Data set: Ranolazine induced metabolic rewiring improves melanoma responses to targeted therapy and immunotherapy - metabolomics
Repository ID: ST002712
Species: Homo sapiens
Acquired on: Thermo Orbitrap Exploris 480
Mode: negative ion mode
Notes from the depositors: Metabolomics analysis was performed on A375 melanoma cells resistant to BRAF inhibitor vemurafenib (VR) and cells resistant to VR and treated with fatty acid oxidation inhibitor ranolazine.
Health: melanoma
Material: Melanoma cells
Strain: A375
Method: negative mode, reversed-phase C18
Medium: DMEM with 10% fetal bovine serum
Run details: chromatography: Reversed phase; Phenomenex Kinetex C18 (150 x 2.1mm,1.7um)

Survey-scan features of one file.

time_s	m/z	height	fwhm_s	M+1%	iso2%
204	587.339	1.6e6	2	36	35
204	677.550	1.6e6	5	49	37
204	458.229	8.7e5	2	-	-
205	116.929	1.6e7	4	-	-
205	158.939	1.6e6	7	-	-
207	116.929	1.3e7	1	-	-
208	141.017	1.8e6	10	-	-
208	128.010	7.2e5	21	-	-
208	158.939	1.2e6	3	-	-
210	116.929	1.4e7	2	-	-
210	536.381	1.2e6	13	31	8
211	136.892	1.3e6	7	-	-
211	107.036	1.9e6	2	-	-
211	145.052	1.3e6	1	-	-
211	107.044	1.1e6	2	-	-
211	65.015	9.0e5	1	-	-
212	158.939	1.4e6	1	-	-
216	141.017	1.6e6	12	-	-
216	136.892	1.0e6	1	-	-
216	114.934	9.4e5	2	-	-
217	116.929	1.5e7	2	-	-
218	134.895	4.6e6	14	-	-
218	365.265	3.8e6	19	18	33
218	117.929	2.5e6	14	-	-
218	158.939	2.2e6	14	-	-
218	136.892	1.5e6	3	-	-
218	116.929	2.1e7	2	0	-
218	83.025	2.7e6	3	-	-
218	341.174	1.0e6	18	12	3
219	275.054	8.4e5	19	-	-
219	283.264	2.7e7	3	19	2
219	613.560	1.4e6	4	43	8
219	379.252	1.2e6	3	19	4
221	83.025	3.6e6	3	-	-
222	655.385	1.1e6	3	44	9
222	631.341	7.8e5	3	42	26
224	116.929	2.1e7	5	-	-
225	114.934	1.1e6	4	-	-
225	116.929	2.2e7	3	0	3
225	117.929	2.6e6	8	-	-
